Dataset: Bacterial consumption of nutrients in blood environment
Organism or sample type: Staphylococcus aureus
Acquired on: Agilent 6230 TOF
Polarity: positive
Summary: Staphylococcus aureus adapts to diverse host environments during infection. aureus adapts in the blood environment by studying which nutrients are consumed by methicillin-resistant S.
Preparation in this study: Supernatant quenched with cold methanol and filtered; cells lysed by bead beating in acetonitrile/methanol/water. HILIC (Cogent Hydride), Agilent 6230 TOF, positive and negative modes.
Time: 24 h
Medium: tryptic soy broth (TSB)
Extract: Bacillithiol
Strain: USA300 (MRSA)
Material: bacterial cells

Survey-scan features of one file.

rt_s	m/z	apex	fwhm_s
750	171.587	2.0e4	16
750	275.087	1.9e4	12
750	116.055	1.9e4	7
750	71.952	1.8e4	12
750	317.134	1.8e4	12
750	156.073	1.8e4	43
750	115.041	1.7e4	17
750	109.041	1.7e4	43
750	164.579	1.7e4	16
750	142.564	1.7e4	17
750	135.556	1.6e4	12
750	331.008	1.4e4	9
750	102.034	1.4e4	18
750	213.057	1.3e4	9
750	92.028	1.3e4	34
750	172.029	1.2e4	8
750	145.135	1.2e4	7
750	289.104	1.2e4	11
750	158.578	1.1e4	37
750	269.038	1.1e4	41
750	300.118	1.1e4	12
750	210.994	1.1e4	18
750	221.563	1.1e4	9
750	335.102	1.0e4	47
750	192.541	1.0e4	9
750	167.015	9.8e3	10
750	100.533	9.3e3	39
750	61.991	9.1e3	12
750	218.102	8.9e3	41
750	217.045	8.9e3	8
750	141.563	8.8e3	36
750	208.046	8.6e3	11
750	258.066	8.2e3	8
750	125.987	8.0e3	12
750	106.533	7.6e3	32
750	288.119	7.1e3	17
750	113.542	7.1e3	12
750	193.052	5.9e3	8
751	78.524	4.8e4	17
751	197.077	4.3e4	37
751	70.997	3.3e4	15
751	177.095	3.0e4	37
751	217.591	2.8e4	43
751	151.079	2.3e4	49
751	77.008	2.2e4	14
751	87.028	2.2e4	32
751	89.105	2.2e4	6
751	80.016	1.7e4	21
751	144.065	1.5e4	16
751	227.103	1.2e4	10
751	241.207	1.1e4	9
751	81.521	1.1e4	16
751	203.060	1.0e4	12
751	322.202	9.2e3	14
751	299.235	7.9e3	5
751	75.994	7.5e3	19
751	167.091	7.2e3	36
751	151.572	7.0e3	34
751	86.020	6.3e3	16
752	129.555	1.3e4	37
752	295.217	1.2e4	37
752	134.058	1.1e4	61
752	411.329	1.0e4	6
752	61.008	9.9e3	8
752	147.562	7.5e3	36
752	58.008	7.4e3	40
752	187.158	6.3e3	5
752	271.102	6.1e3	32
753	359.297	8.7e3	7
754	258.194	6.3e3	5
755	281.203	1.1e4	8
756	250.194	9.3e3	10
756	313.228	5.9e3	15
757	234.186	2.9e4	5
757	109.079	9.9e3	4
757	79.072	6.4e3	4
758	485.365	5.3e4	7
758	170.168	4.7e4	9
758	249.213	2.0e4	7
758	243.189	1.8e4	7
758	277.208	8.4e3	10
759	225.132	1.1e4	7
759	196.144	6.8e3	4
760	220.111	2.5e4	6
760	292.256	1.4e4	7
760	199.135	7.8e3	28
761	287.215	1.9e4	5
761	373.252	9.4e3	4
761	211.162	8.4e3	10
762	94.592	2.2e4	4
762	269.203	1.8e4	6
762	115.110	1.6e4	8
762	185.179	1.6e4	6
762	275.205	7.3e3	9
763	200.180	5.0e4	5
763	215.191	2.5e4	6
763	432.271	7.2e3	6
764	224.181	4.1e4	5
764	158.969	7.5e3	15
765	324.103	2.9e4	13
